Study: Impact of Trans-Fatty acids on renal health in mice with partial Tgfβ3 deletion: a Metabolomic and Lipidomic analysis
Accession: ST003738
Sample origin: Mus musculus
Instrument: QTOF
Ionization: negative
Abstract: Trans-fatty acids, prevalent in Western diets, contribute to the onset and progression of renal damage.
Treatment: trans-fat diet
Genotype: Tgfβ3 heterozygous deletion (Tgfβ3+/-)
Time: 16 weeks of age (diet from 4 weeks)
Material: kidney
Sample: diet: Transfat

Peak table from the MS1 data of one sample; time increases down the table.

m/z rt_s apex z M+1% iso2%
877.504 827 1.0e3 - - -
1013.519 827 9.1e2 - - -
94.918 827 8.5e2 - - -
811.530 828 1.6e3 1 66 -
907.531 828 1.2e3 - - -
862.435 828 9.5e2 - - -
1116.490 828 8.8e2 - - -
199.900 829 2.2e3 - - -
1048.501 829 1.3e3 - - -
123.005 829 9.9e2 - - -
840.530 830 2.3e3 1 60 50
1054.520 830 1.9e3 1 74 33
850.485 830 1.2e3 1 72 69
68.996 830 8.7e2 - - -
996.490 831 1.7e3 1 71 -
720.496 831 1.4e3 1 72 -
980.514 832 2.3e3 1 50 -
1027.508 832 2.3e3 1 68 27
902.533 832 2.0e3 - - -
838.434 832 1.3e3 1 63 -
886.440 832 1.2e3 - - -
922.494 832 1.2e3 1 70 58
1064.477 832 1.1e3 1 66 -
1020.413 832 8.4e2 1 74 -
142.897 832 8.4e2 - - -
90.998 833 2.0e3 - - -
905.112 833 1.8e3 - - -
936.454 833 1.3e3 - - -
1021.047 833 1.2e3 2 103 -
1109.472 833 9.8e2 - - -
255.233 833 9.8e2 - - -
796.466 833 9.0e2 - - -
1132.463 833 8.4e2 - - -
150.963 833 8.4e2 - - -
868.465 834 2.1e3 1 76 31
951.421 834 1.7e3 1 94 42
1000.942 834 1.2e3 - - -
1010.456 834 9.7e2 - - -
942.469 835 2.0e3 1 64 -
1049.505 835 8.6e2 - - -
1000.518 836 1.6e3 - - -
836.480 836 1.3e3 - - -
303.233 836 1.2e3 - - -
165.939 837 1.5e3 - - -
885.439 837 1.4e3 - - -
225.006 837 1.2e3 - - -
937.609 837 9.8e2 - - -
1023.539 837 9.3e2 - - -
903.536 838 1.2e3 - - -
1024.931 838 1.1e3 - - -
793.531 838 1.0e3 - - -
1000.042 839 1.3e3 - - -
921.556 839 9.3e2 - - -
253.919 840 2.0e3 - - -
908.525 840 1.1e3 - - -
1041.483 840 8.9e2 - - -
743.540 841 1.9e3 - - -
736.549 841 1.4e3 - - -
932.513 841 1.3e3 1 52 -
888.123 841 1.3e3 - - -
831.094 841 1.1e3 - - -
965.533 841 1.1e3 - - -
295.993 841 1.0e3 - - -
821.534 841 9.5e2 - - -
1016.479 841 8.9e2 - - -
979.507 842 1.6e3 - - -
221.025 842 1.4e3 - - -
829.096 843 2.5e3 - - -
972.491 843 1.3e3 - - -
1024.505 843 1.0e3 1 88 -
952.505 843 8.8e2 - - -
1003.511 844 1.9e3 1 69 -
816.532 844 1.8e3 - - -
584.526 844 1.6e3 - - -
1006.520 844 1.5e3 - - -
1040.479 844 1.0e3 - - -
244.973 844 9.3e2 - - -
806.988 844 8.5e2 - - -
889.125 845 1.0e3 - - -
878.527 846 1.6e3 - - -
1030.519 846 1.6e3 1 75 -
740.089 846 9.1e2 - - -
108.989 846 9.0e2 - - -
1001.507 846 8.8e2 - - -
886.532 847 1.0e3 - - -
950.493 847 9.0e2 - - -
256.953 847 8.3e2 - - -
838.500 848 2.9e3 1 53 -
940.538 848 1.2e3 - - -
608.526 848 1.1e3 - - -
1007.527 848 9.6e2 - - -
201.896 848 9.2e2 - - -
854.524 849 1.4e3 - - -
906.489 849 1.2e3 - - -
974.487 849 9.4e2 1 78 -
236.950 849 9.2e2 - - -
957.518 849 9.0e2 - - -
879.528 849 8.4e2 - - -
105.014 850 2.1e3 - - -
817.535 850 1.1e3 1 79 -
